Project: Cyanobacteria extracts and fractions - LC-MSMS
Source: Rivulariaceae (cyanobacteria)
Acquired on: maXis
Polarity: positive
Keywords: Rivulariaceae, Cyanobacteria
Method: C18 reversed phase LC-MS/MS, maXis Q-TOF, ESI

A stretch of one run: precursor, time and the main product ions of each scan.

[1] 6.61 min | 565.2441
{"ions": [[475.2391, 6.55], [477.2190, 7.28], [491.2126, 5.01], [492.2374, 6.11], [493.2515, 9.61], [494.2649, 7.62], [521.2553, 24.54], [522.2538, 9.13], [523.2585, 9.77], [536.2365, 6.77], [537.2484, 30.93], [538.2473, 5.70], [539.2590, 4.88], [547.2343, 9.80], [549.2429, 5.10], [550.2529, 5.26], [563.3287, 9.86], [565.2436, 100.00]]}

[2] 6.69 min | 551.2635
{"ions": [[435.2091, 1.45], [446.2104, 1.51], [450.2349, 1.74], [460.2217, 6.46], [461.2269, 7.00], [462.2327, 1.72], [463.2117, 2.14], [464.2100, 1.86], [477.2619, 3.18], [478.2304, 1.99], [495.2694, 2.39], [522.2242, 1.68], [523.2695, 6.25], [524.2715, 3.11], [533.2527, 56.20], [534.2557, 23.22], [535.2582, 3.20], [551.2632, 100.00]]}

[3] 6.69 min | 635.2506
{"ions": [[184.0529, 3.71], [503.2426, 4.56], [504.2431, 2.14], [516.2131, 6.98], [517.2153, 5.08], [543.2035, 2.51], [544.2089, 42.46], [545.2106, 14.09], [546.2216, 8.11], [548.2043, 20.24], [549.2094, 6.45], [550.2150, 4.35], [575.2277, 9.17], [576.2359, 3.77], [603.2254, 2.69], [633.1475, 5.55], [633.4554, 11.99], [635.2508, 100.00]]}

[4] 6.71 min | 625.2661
{"ions": [[393.9628, 3.36], [451.2077, 3.26], [455.9829, 3.35], [466.2313, 4.81], [477.9861, 6.04], [493.2561, 3.86], [521.2522, 6.06], [538.2552, 17.97], [539.2593, 6.89], [540.0037, 14.93], [558.0140, 4.79], [565.2432, 12.89], [566.2471, 7.93], [581.2735, 4.00], [607.2548, 3.62], [622.0286, 100.00], [623.0314, 25.71], [625.2657, 33.30]]}

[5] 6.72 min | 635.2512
{"ions": [[184.0521, 3.81], [503.2457, 6.14], [516.2117, 9.29], [518.2233, 4.43], [544.2099, 40.87], [545.2111, 17.64], [546.2243, 29.59], [547.2228, 8.04], [548.2028, 17.21], [549.2075, 7.94], [550.2198, 12.43], [551.2214, 5.12], [557.2188, 3.45], [575.2300, 6.43], [577.2413, 7.29], [633.1502, 18.85], [633.4515, 16.77], [635.2516, 100.00]]}

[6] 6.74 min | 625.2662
{"ions": [[393.9629, 4.17], [415.9666, 2.24], [455.9825, 3.12], [466.2304, 2.51], [475.9892, 3.73], [477.9857, 5.54], [493.2594, 2.20], [521.2525, 3.06], [538.2545, 10.10], [539.2582, 3.53], [540.0038, 13.77], [541.0054, 2.48], [558.0140, 4.63], [565.2426, 7.29], [566.2509, 4.42], [622.0284, 100.00], [623.0320, 26.56], [625.2656, 15.69]]}

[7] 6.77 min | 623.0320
{"ions": [[289.9290, 5.65], [331.9427, 9.02], [351.9500, 5.20], [393.9624, 17.13], [413.9694, 9.59], [415.9661, 9.98], [455.9830, 14.02], [475.9887, 15.63], [477.9855, 30.96], [521.2510, 5.32], [538.2568, 12.01], [539.2590, 4.20], [540.0037, 83.20], [541.0046, 9.25], [558.0155, 27.60], [565.2455, 7.47], [566.2485, 4.43], [623.0323, 100.00]]}

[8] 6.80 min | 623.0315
{"ions": [[289.9313, 3.99], [331.9429, 8.35], [351.9512, 7.09], [373.9570, 3.72], [393.9639, 16.88], [413.9707, 11.32], [415.9646, 10.55], [455.9816, 14.23], [457.9781, 5.28], [475.9899, 17.86], [477.9853, 30.37], [478.9816, 3.85], [538.2562, 7.14], [540.0043, 84.87], [541.0060, 9.24], [558.0165, 25.77], [565.2444, 3.80], [623.0318, 100.00]]}

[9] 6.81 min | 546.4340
{"ions": [[86.0640, 2.46], [95.0532, 4.52], [104.0758, 47.27], [105.0795, 2.36], [132.0749, 13.12], [137.1076, 2.28], [187.0790, 2.52], [190.0995, 3.36], [191.1581, 2.80], [372.3595, 2.34], [409.3640, 2.36], [459.2261, 2.39], [474.2338, 2.62], [475.2535, 2.49], [501.2272, 2.90], [503.2398, 3.47], [512.3224, 3.05], [546.4338, 100.00]]}

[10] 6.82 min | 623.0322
{"ions": [[287.9355, 3.84], [289.9298, 4.97], [331.9424, 8.26], [351.9500, 6.70], [353.9478, 4.13], [393.9626, 16.28], [413.9700, 10.61], [415.9656, 10.88], [455.9817, 15.00], [457.9807, 4.98], [475.9892, 17.91], [477.9854, 33.51], [478.9843, 5.09], [540.0046, 84.92], [541.0059, 9.15], [558.0148, 27.55], [623.0314, 100.00]]}

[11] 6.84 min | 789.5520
{"ions": [[184.0517, 8.64], [245.2115, 6.02], [248.0597, 6.55], [262.2390, 84.81], [263.2418, 14.14], [266.0719, 100.00], [267.0758, 16.63], [268.0750, 4.02], [284.0832, 32.18], [488.4394, 18.16], [506.4565, 6.04], [507.4591, 4.66], [528.3116, 11.60], [529.3183, 5.85], [771.5415, 28.81], [772.5411, 15.53], [773.5574, 4.58], [789.5504, 34.33]]}

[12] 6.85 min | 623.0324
{"ions": [[269.9239, 4.28], [289.9313, 5.09], [329.9464, 4.22], [331.9426, 10.59], [351.9524, 7.80], [353.9472, 4.44], [393.9641, 16.99], [413.9708, 13.63], [415.9659, 12.00], [455.9823, 18.11], [457.9800, 6.57], [475.9905, 20.15], [477.9857, 34.02], [478.9824, 4.19], [540.0036, 92.32], [541.0068, 10.33], [558.0147, 28.19], [623.0316, 100.00]]}

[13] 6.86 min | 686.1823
{"ions": [[482.1486, 6.06], [526.1431, 6.32], [527.1464, 2.69], [528.1422, 2.94], [555.1796, 32.71], [556.1837, 11.99], [557.1783, 18.71], [558.1823, 4.88], [564.1565, 7.03], [566.1558, 2.99], [582.1681, 15.66], [583.1705, 7.04], [584.1667, 7.45], [599.1703, 100.00], [600.1735, 39.36], [601.1699, 49.22], [602.1739, 11.79], [642.1906, 2.60]]}

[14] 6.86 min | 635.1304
{"ions": [[451.2107, 8.10], [465.2223, 8.63], [466.2297, 13.76], [493.2564, 8.15], [494.2669, 9.99], [503.2416, 18.03], [504.2470, 11.05], [521.2533, 20.84], [537.2452, 8.47], [538.2560, 86.52], [539.2608, 8.72], [565.2451, 52.54], [566.2490, 15.72], [595.2917, 17.71], [621.2728, 16.74], [632.4290, 11.98], [633.1498, 26.42], [635.1332, 100.00]]}

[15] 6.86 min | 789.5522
{"ions": [[184.0504, 16.99], [248.0598, 11.93], [262.2378, 77.93], [263.2440, 10.08], [266.0718, 100.00], [267.0735, 18.85], [284.0865, 40.92], [459.2666, 10.42], [488.4445, 15.15], [528.3177, 8.29], [628.1279, 7.75], [672.1251, 8.15], [710.1177, 20.70], [712.1168, 15.36], [752.1234, 8.70], [771.5357, 26.88], [772.5486, 14.53], [789.5439, 29.61]]}

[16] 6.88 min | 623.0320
{"ions": [[289.9297, 3.75], [331.9419, 9.27], [351.9498, 7.01], [353.9479, 4.10], [373.9553, 4.01], [393.9630, 17.87], [413.9702, 10.33], [415.9655, 10.22], [455.9821, 14.01], [457.9784, 4.74], [475.9895, 15.56], [477.9847, 31.49], [540.0040, 82.13], [541.0053, 10.95], [558.0150, 27.74], [623.0316, 100.00]]}

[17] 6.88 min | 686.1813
{"ions": [[482.1496, 8.28], [526.1414, 6.99], [555.1799, 37.38], [556.1836, 14.20], [557.1791, 13.11], [558.1823, 5.08], [564.1579, 10.47], [582.1667, 16.72], [583.1714, 5.47], [584.1621, 7.70], [592.1514, 19.97], [593.1547, 7.39], [594.1523, 9.73], [599.1699, 100.00], [600.1731, 38.26], [601.1680, 52.39], [602.1714, 13.12], [666.1940, 5.51]]}

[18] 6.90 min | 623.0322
{"ions": [[289.9312, 5.10], [331.9431, 8.99], [351.9503, 6.60], [393.9633, 16.46], [413.9709, 9.98], [415.9669, 10.58], [455.9815, 16.54], [457.9780, 5.91], [475.9905, 17.80], [477.9850, 29.92], [540.0039, 81.26], [541.0076, 9.65], [558.0146, 28.87], [623.0317, 100.00]]}

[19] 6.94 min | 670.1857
{"ions": [[184.0510, 30.57], [520.1295, 12.19], [537.1669, 9.78], [549.2529, 10.71], [564.1599, 12.81], [574.1414, 8.97], [592.1527, 100.00], [593.1550, 29.08], [594.1579, 46.61], [595.1617, 10.15], [613.4043, 9.34], [620.1534, 8.79], [622.0300, 11.20], [652.1792, 24.01], [653.1802, 9.78], [654.1652, 13.31], [667.4893, 31.18], [668.4951, 35.77]]}

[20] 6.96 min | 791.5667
{"ions": [[184.0514, 5.78], [248.0598, 10.20], [250.2371, 72.46], [251.2396, 16.19], [266.0730, 100.00], [267.0765, 13.65], [268.2509, 3.97], [284.0845, 38.21], [296.0849, 4.35], [490.4589, 17.81], [491.4580, 3.68], [508.4733, 4.14], [516.3140, 14.97], [517.3177, 4.44], [773.5536, 34.94], [774.5610, 22.57], [775.5667, 4.15], [791.5670, 36.23]]}

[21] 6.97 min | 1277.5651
{"ions": [[551.2631, 1.08], [552.2715, 10.98], [553.2755, 3.69], [554.2760, 1.05], [579.2592, 1.41], [607.2555, 2.03], [637.2660, 3.91], [638.2692, 1.80], [639.2822, 100.00], [640.2853, 39.40], [641.2877, 9.16], [642.2917, 1.41]]}

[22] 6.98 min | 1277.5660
{"ions": [[551.2619, 1.59], [552.2716, 13.93], [553.2757, 4.71], [554.2763, 1.01], [579.2579, 1.75], [607.2552, 2.55], [637.2665, 15.14], [638.2691, 7.35], [639.2818, 100.00], [640.2855, 40.84], [641.2882, 8.62], [642.2916, 1.37], [661.2655, 1.12]]}

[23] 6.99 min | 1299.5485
{"ions": [[501.2234, 1.54], [555.2354, 7.64], [556.2354, 2.56], [557.2487, 4.82], [573.2491, 10.72], [574.2514, 6.41], [575.2579, 2.06], [601.2463, 1.74], [629.2361, 24.94], [630.2404, 8.76], [637.2671, 3.16], [639.2814, 9.94], [640.2820, 5.21], [659.2482, 13.92], [660.2507, 5.98], [661.2645, 100.00], [662.2690, 38.60], [663.2672, 9.20]]}

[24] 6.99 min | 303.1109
{"ions": [[202.0776, 2.22], [209.0831, 2.66], [215.0726, 4.27], [216.0967, 3.65], [222.0823, 3.76], [223.0851, 5.86], [229.0708, 10.55], [230.0942, 4.54], [235.0708, 3.59], [236.0779, 18.73], [237.0852, 19.36], [238.0935, 8.92], [242.0967, 3.74], [243.0863, 6.51], [244.0911, 4.30], [250.0952, 12.81], [251.1020, 100.00], [252.0943, 23.12]]}

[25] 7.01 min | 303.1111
{"ions": [[215.0711, 5.13], [216.0949, 3.59], [222.0803, 6.72], [223.0853, 7.09], [228.0624, 3.77], [229.0693, 16.94], [230.0925, 4.51], [235.0704, 4.23], [236.0781, 17.79], [237.0874, 21.63], [238.0911, 6.77], [242.0956, 4.01], [243.0858, 7.17], [244.0893, 3.83], [250.0947, 14.53], [251.1023, 100.00], [252.0932, 20.68], [264.0922, 3.48]]}

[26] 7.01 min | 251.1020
{"ions": [[194.0621, 7.25], [200.0654, 5.23], [201.0711, 16.66], [202.0789, 7.60], [208.0790, 16.02], [209.0860, 9.26], [215.0705, 34.59], [216.0768, 5.80], [216.0953, 9.58], [221.0525, 6.02], [222.0784, 33.33], [223.0829, 21.19], [229.0692, 53.96], [230.0823, 9.73], [236.0771, 54.20], [237.0861, 39.23], [243.0854, 7.75], [251.1016, 100.00]]}

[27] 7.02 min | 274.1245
{"ions": [[206.0666, 6.42], [208.0784, 7.84], [214.0762, 6.56], [215.0870, 7.99], [221.0716, 7.73], [222.0762, 11.82], [223.0865, 6.68], [229.0821, 23.28], [230.0945, 7.54], [236.0776, 93.99], [237.0995, 21.66], [242.0965, 37.18], [243.0863, 100.00], [244.0917, 7.11], [250.0932, 10.46], [251.1023, 50.00], [258.1102, 16.74], [274.1252, 12.22]]}

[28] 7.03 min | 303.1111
{"ions": [[202.0778, 6.68], [209.0868, 6.20], [210.0946, 7.29], [215.0726, 7.87], [216.0894, 5.33], [223.0890, 6.24], [228.0626, 6.95], [229.0691, 18.79], [230.0768, 5.63], [235.0700, 5.63], [236.0780, 22.45], [237.0869, 26.03], [238.0928, 6.70], [243.0870, 7.32], [244.0939, 6.21], [250.0935, 10.97], [251.1024, 100.00], [252.0914, 24.93]]}

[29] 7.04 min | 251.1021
{"ions": [[148.9479, 8.97], [166.9612, 11.41], [194.0657, 10.99], [201.0739, 15.72], [202.0813, 8.83], [208.0806, 24.77], [209.0875, 9.48], [214.0822, 10.91], [215.0727, 35.96], [216.0933, 12.56], [221.0880, 10.12], [222.0819, 49.32], [223.0851, 17.52], [229.0683, 68.99], [230.0959, 9.69], [236.0779, 65.82], [237.0898, 50.49], [251.1020, 100.00]]}

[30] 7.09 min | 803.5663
{"ions": [[245.2109, 3.26], [248.0606, 7.64], [262.2381, 72.36], [263.2419, 14.14], [266.0722, 100.00], [267.0770, 11.57], [284.0843, 37.04], [285.0872, 3.64], [502.4588, 12.59], [503.4613, 4.94], [520.4708, 5.80], [528.3151, 11.05], [529.3184, 4.37], [785.5552, 31.79], [786.5585, 16.52], [787.5627, 4.49], [800.5831, 4.32], [803.5667, 36.94]]}

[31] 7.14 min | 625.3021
{"ions": [[393.9631, 2.89], [455.9821, 2.11], [475.9906, 2.63], [477.9853, 4.50], [503.2409, 7.28], [504.2455, 2.73], [540.0038, 12.67], [541.0067, 2.95], [549.2866, 3.91], [558.0152, 4.03], [581.3127, 4.46], [593.2778, 5.49], [594.2797, 2.41], [607.2906, 2.94], [622.0291, 100.00], [623.0327, 26.37], [623.2877, 6.36], [625.3011, 11.69]]}

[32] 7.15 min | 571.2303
{"ions": [[133.0706, 7.92], [144.0500, 4.91], [173.1116, 4.97], [184.0518, 5.50], [190.0991, 6.80], [311.2842, 5.44], [498.2016, 30.52], [503.2401, 7.15], [510.2137, 5.03], [537.3865, 6.27], [539.3980, 11.06], [550.4318, 5.26], [553.2233, 15.20], [553.3915, 5.62], [568.5743, 7.81], [569.2134, 30.76], [569.4009, 16.26], [571.2301, 100.00]]}

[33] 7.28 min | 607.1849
{"ions": [[436.1147, 8.70], [463.1389, 16.65], [465.1508, 14.32], [466.1523, 6.23], [467.1457, 6.18], [491.1327, 11.45], [493.1389, 6.23], [531.1266, 5.86], [547.1615, 7.98], [550.1504, 11.68], [551.1940, 19.26], [552.1932, 6.35], [553.1872, 6.60], [578.1815, 8.18], [579.1882, 37.18], [580.1876, 15.76], [581.1868, 12.34], [607.1844, 100.00]]}

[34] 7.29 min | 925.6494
{"ions": [[89.0260, 0.90], [177.0872, 0.69], [184.0504, 3.57], [262.2342, 0.97], [266.0660, 0.87], [284.0748, 1.25], [300.0718, 1.06], [587.4706, 0.67], [607.1798, 1.15], [609.1785, 0.78], [629.1775, 0.64], [769.5577, 0.75], [874.6061, 0.72], [922.6278, 1.56], [923.4830, 1.10], [923.5662, 0.88], [923.6339, 0.92], [925.6483, 100.00]]}

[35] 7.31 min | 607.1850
{"ions": [[436.1130, 9.32], [450.1292, 6.74], [463.1380, 18.79], [464.1437, 8.32], [465.1493, 18.18], [467.1486, 7.07], [491.1339, 13.46], [492.1397, 6.32], [547.1614, 8.06], [550.1504, 10.77], [551.1919, 16.21], [552.1973, 6.67], [553.1899, 6.43], [578.1796, 9.99], [579.1886, 38.60], [580.1890, 19.40], [581.1860, 15.12], [607.1844, 100.00]]}

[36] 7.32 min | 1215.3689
{"ions": [[551.1908, 1.45], [579.1877, 3.49], [580.1952, 1.57], [581.1840, 1.21], [606.1717, 2.46], [607.1844, 100.00], [608.1872, 39.72], [609.1816, 40.53], [610.1834, 14.70], [611.1802, 7.24], [612.1792, 2.06], [613.1712, 1.08]]}

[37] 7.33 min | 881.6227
{"ions": [[81.0373, 1.08], [124.9685, 1.37], [145.0395, 1.12], [178.1088, 1.13], [184.0513, 24.05], [185.0574, 2.52], [190.1083, 1.41], [515.3029, 1.25], [558.4974, 1.79], [623.5015, 1.12], [852.5617, 1.13], [867.5750, 1.08], [878.4780, 1.66], [878.5403, 2.64], [878.5952, 2.90], [879.5405, 2.61], [879.6531, 1.63], [881.6223, 100.00]]}

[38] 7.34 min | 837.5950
{"ions": [[184.0517, 16.85], [226.9323, 0.84], [260.2195, 0.96], [261.2271, 0.66], [300.0729, 2.75], [455.3396, 0.73], [516.4742, 1.02], [670.4344, 1.98], [710.4589, 1.68], [711.4869, 0.94], [759.4944, 1.43], [769.5065, 0.88], [816.5616, 2.14], [818.5629, 1.90], [834.5551, 2.28], [835.4998, 1.11], [835.5703, 3.06], [837.5942, 100.00]]}

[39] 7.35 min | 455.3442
{"ions": [[107.0544, 1.47], [109.0700, 2.04], [111.0223, 1.59], [135.0876, 1.47], [139.0833, 1.42], [177.1024, 1.90], [227.1942, 1.13], [296.3134, 1.58], [340.3097, 4.40], [361.1800, 1.34], [367.2817, 1.23], [437.3345, 12.10], [438.3375, 3.45], [452.3101, 1.25], [455.3435, 100.00]]}

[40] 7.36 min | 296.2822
{"ions": [[72.0079, 43.63], [83.0487, 4.63], [95.0530, 3.42], [97.0693, 5.27], [100.0431, 3.93], [111.0869, 3.74], [114.0614, 18.43], [128.0796, 26.27], [142.0956, 15.16], [156.1134, 18.97], [170.1306, 6.95], [184.1467, 4.27], [198.1682, 3.38], [212.1823, 3.21], [254.2668, 3.50], [281.0383, 2.85], [283.0135, 5.52], [296.2819, 100.00]]}

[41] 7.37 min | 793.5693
{"ions": [[145.0239, 0.89], [180.0640, 1.10], [184.0516, 4.57], [191.1568, 1.33], [313.2619, 0.96], [453.4010, 3.44], [530.4498, 1.00], [597.4537, 1.64], [615.4652, 3.44], [616.4622, 1.31], [778.5735, 1.01], [778.6129, 1.15], [779.6312, 0.92], [790.4640, 1.06], [790.5145, 1.42], [790.5809, 2.08], [791.5451, 3.74], [793.5686, 100.00]]}

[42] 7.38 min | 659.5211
{"ions": [[84.0103, 13.88], [96.0119, 12.27], [126.0275, 27.25], [144.0395, 100.00], [320.2470, 21.09], [338.2576, 23.71], [350.2604, 39.23], [380.2712, 16.32], [398.2828, 21.52], [535.2667, 45.92], [537.2093, 10.58], [568.2525, 27.51], [572.2164, 20.57], [599.2021, 23.51], [641.5052, 17.82], [656.3049, 21.37], [656.5149, 14.99], [657.5137, 20.61]]}

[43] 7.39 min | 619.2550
{"ions": [[331.9429, 2.69], [393.9629, 4.15], [413.9695, 2.71], [415.9671, 2.43], [455.9829, 4.13], [475.9901, 4.47], [477.9858, 8.17], [527.2070, 1.69], [540.0036, 22.63], [541.0064, 2.00], [550.2564, 12.24], [551.2593, 2.53], [557.2183, 1.95], [558.0151, 6.74], [559.2310, 3.23], [560.2390, 2.91], [617.2388, 40.01], [619.2548, 100.00]]}

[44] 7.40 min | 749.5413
{"ions": [[115.0564, 2.94], [137.0321, 1.89], [159.0928, 1.76], [180.0656, 3.11], [184.0522, 1.86], [205.0632, 2.56], [206.0465, 2.10], [277.1668, 6.97], [351.2068, 2.35], [379.3251, 1.68], [523.4892, 1.68], [719.5532, 2.44], [728.5410, 4.98], [730.5643, 1.73], [746.5580, 2.91], [747.4830, 2.13], [747.5659, 2.76], [749.5409, 100.00]]}

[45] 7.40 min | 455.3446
{"ions": [[109.0722, 1.68], [119.0580, 1.86], [123.0842, 2.43], [218.0216, 1.31], [294.3032, 1.51], [345.1769, 1.78], [421.3021, 1.35], [437.3349, 10.45], [452.2973, 2.27], [453.3369, 2.94], [455.3445, 100.00]]}

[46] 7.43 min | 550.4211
{"ions": [[83.0513, 9.04], [97.0696, 14.11], [98.9531, 28.64], [111.0870, 11.96], [142.0006, 11.41], [154.9860, 23.60], [172.9981, 20.64], [299.0495, 11.87], [355.0616, 13.98], [376.3856, 100.00], [377.3890, 22.63], [391.3870, 12.85], [394.3979, 28.34], [474.3705, 10.10], [507.3757, 24.68], [547.3279, 64.99], [548.3308, 38.26], [548.4029, 18.57]]}

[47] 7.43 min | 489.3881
{"ions": [[119.0535, 3.06], [133.0727, 4.24], [149.0188, 5.32], [181.0500, 2.94], [207.0132, 4.86], [223.0445, 6.92], [225.0227, 9.67], [237.0614, 19.62], [284.9952, 3.48], [299.0495, 4.24], [341.0089, 4.28], [359.0226, 16.98], [472.4460, 3.63], [486.3807, 52.78], [487.1048, 4.86], [487.3235, 3.25], [487.3820, 19.62], [489.3877, 100.00]]}

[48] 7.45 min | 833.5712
{"ions": [[184.0513, 29.03], [243.1937, 27.39], [260.2221, 85.55], [261.2263, 15.78], [278.2347, 10.80], [300.0721, 100.00], [301.0743, 14.89], [318.0823, 13.90], [498.4664, 16.30], [516.4756, 28.12], [517.4766, 13.73], [758.4979, 54.00], [759.5020, 22.39], [815.5600, 42.21], [816.5670, 23.49], [830.5834, 59.77], [831.5855, 38.77], [833.5703, 23.34]]}

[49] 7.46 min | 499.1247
{"ions": [[84.9955, 5.15], [107.0568, 5.02], [109.0712, 4.33], [135.0856, 4.71], [147.0913, 4.39], [173.1113, 5.46], [188.0061, 4.27], [223.0445, 6.15], [237.0693, 5.27], [238.0629, 5.65], [301.0471, 6.15], [361.0247, 4.83], [421.2348, 9.67], [496.3319, 8.79], [496.4305, 5.27], [497.2907, 4.39], [497.3546, 14.56], [499.1245, 100.00]]}

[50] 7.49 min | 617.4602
{"ions": [[100.0079, 7.32], [289.9323, 8.57], [291.9276, 6.01], [331.9398, 9.10], [351.9502, 7.80], [393.9632, 23.77], [413.9708, 18.31], [415.9647, 12.82], [455.9826, 19.91], [457.9767, 7.73], [472.4435, 5.72], [475.9881, 16.64], [477.9855, 39.38], [480.4723, 9.18], [540.0041, 100.00], [545.2500, 8.43], [558.0146, 36.62], [617.4598, 87.26]]}

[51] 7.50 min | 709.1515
{"ions": [[95.0535, 1.60], [115.0577, 3.93], [165.1035, 1.49], [184.0519, 7.65], [355.0574, 1.50], [356.0590, 1.71], [357.0599, 2.76], [379.3200, 1.92], [397.3364, 2.11], [536.4629, 4.88], [587.4753, 1.39], [621.4351, 1.76], [628.0994, 1.74], [693.5769, 2.89], [706.5126, 3.67], [707.1655, 8.16], [707.5114, 2.54], [709.1488, 100.00]]}

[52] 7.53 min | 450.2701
{"ions": [[81.0351, 4.76], [95.0534, 23.33], [109.0700, 3.16], [135.0901, 2.47], [137.1058, 100.00], [138.1107, 16.25], [304.6667, 2.45], [313.1440, 2.28], [340.3103, 4.92], [348.1724, 2.87], [421.2312, 29.86], [422.2346, 6.99], [434.2402, 2.51], [435.2444, 3.36], [447.2926, 2.38], [447.3722, 3.01], [448.3699, 2.34]]}

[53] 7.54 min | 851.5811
{"ions": [[184.0512, 22.80], [245.2090, 13.68], [262.2376, 54.98], [263.2407, 13.26], [282.0603, 13.99], [300.0714, 100.00], [301.0742, 10.01], [318.0835, 22.77], [516.4770, 30.10], [517.4769, 16.52], [534.4846, 25.73], [535.4888, 10.07], [761.5579, 6.34], [776.5119, 18.40], [777.5119, 6.91], [833.5676, 34.20], [834.5744, 22.36], [851.5803, 22.00]]}

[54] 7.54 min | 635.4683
{"ions": [[119.0569, 18.74], [121.0725, 23.74], [131.0573, 22.64], [133.0739, 25.56], [135.0907, 18.69], [147.0917, 19.04], [159.0929, 25.22], [161.1083, 31.45], [173.1101, 19.10], [175.1248, 19.87], [201.1432, 21.72], [241.1778, 18.98], [267.1966, 20.97], [285.2083, 23.75], [333.2321, 100.00], [334.2349, 24.87], [359.2470, 24.23], [635.4670, 88.38]]}

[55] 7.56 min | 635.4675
{"ions": [[93.0375, 27.12], [131.0585, 31.45], [133.0742, 27.71], [135.0900, 29.05], [147.0912, 29.03], [149.1074, 23.95], [161.1091, 40.87], [171.0937, 24.29], [173.1089, 25.49], [175.1253, 27.78], [201.1436, 24.57], [241.1782, 26.20], [267.1960, 28.66], [285.2083, 26.42], [333.2315, 100.00], [334.2358, 23.86], [359.2481, 35.30], [635.4692, 91.31]]}

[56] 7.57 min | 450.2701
{"ions": [[81.0347, 8.65], [95.0531, 20.89], [96.0571, 2.14], [109.0718, 4.39], [135.0899, 2.90], [137.1059, 100.00], [138.1092, 12.08], [149.1066, 2.22], [205.1774, 2.00], [251.1004, 4.47], [348.1723, 6.69], [365.3102, 7.54], [366.3170, 2.40], [421.2337, 26.81], [422.2322, 7.60], [447.3105, 3.12], [447.3752, 6.06], [448.2191, 2.84]]}

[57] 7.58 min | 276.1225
{"ions": [[195.0713, 8.12], [202.0792, 10.48], [209.0885, 21.81], [215.0701, 8.39], [216.0956, 13.12], [217.1047, 7.89], [222.0784, 7.32], [223.0858, 9.36], [229.0707, 10.10], [230.0948, 51.95], [236.0767, 16.11], [237.0873, 21.61], [239.1014, 47.22], [246.1094, 100.00], [247.1121, 7.35], [251.1024, 93.60], [260.1076, 25.15], [274.2592, 7.87]]}

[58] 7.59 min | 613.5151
{"ions": [[70.0292, 7.28], [115.0571, 100.00], [116.0413, 18.65], [116.0586, 7.16], [133.0701, 8.67], [135.0884, 4.72], [159.0517, 8.39], [205.1760, 3.72], [319.2627, 16.09], [337.2753, 58.98], [338.2624, 32.47], [339.2630, 6.93], [351.2915, 3.82], [355.2858, 45.53], [356.2874, 12.24], [373.2983, 7.67], [611.5060, 5.00], [613.5148, 64.55]]}

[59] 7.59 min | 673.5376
{"ions": [[126.0271, 31.69], [144.0396, 100.00], [145.0438, 8.63], [184.0525, 16.70], [240.2162, 12.33], [320.2470, 24.21], [338.2591, 38.38], [339.2626, 9.08], [350.2592, 41.31], [380.2715, 16.83], [398.2837, 31.52], [532.4708, 15.73], [533.4704, 8.12], [535.2689, 8.20], [629.3815, 20.19], [630.3865, 11.88], [655.5263, 18.12], [656.5275, 9.96]]}

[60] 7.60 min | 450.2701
{"ions": [[81.0355, 5.45], [94.0399, 3.56], [95.0540, 26.20], [107.0568, 4.63], [109.0716, 3.88], [137.1061, 100.00], [138.1095, 5.73], [149.1071, 6.56], [251.1025, 7.34], [348.1711, 9.97], [348.6736, 4.13], [409.3093, 4.28], [421.2317, 28.83], [422.2330, 9.33], [447.2636, 5.66], [447.3030, 12.29], [447.3796, 8.69], [448.3131, 4.77]]}
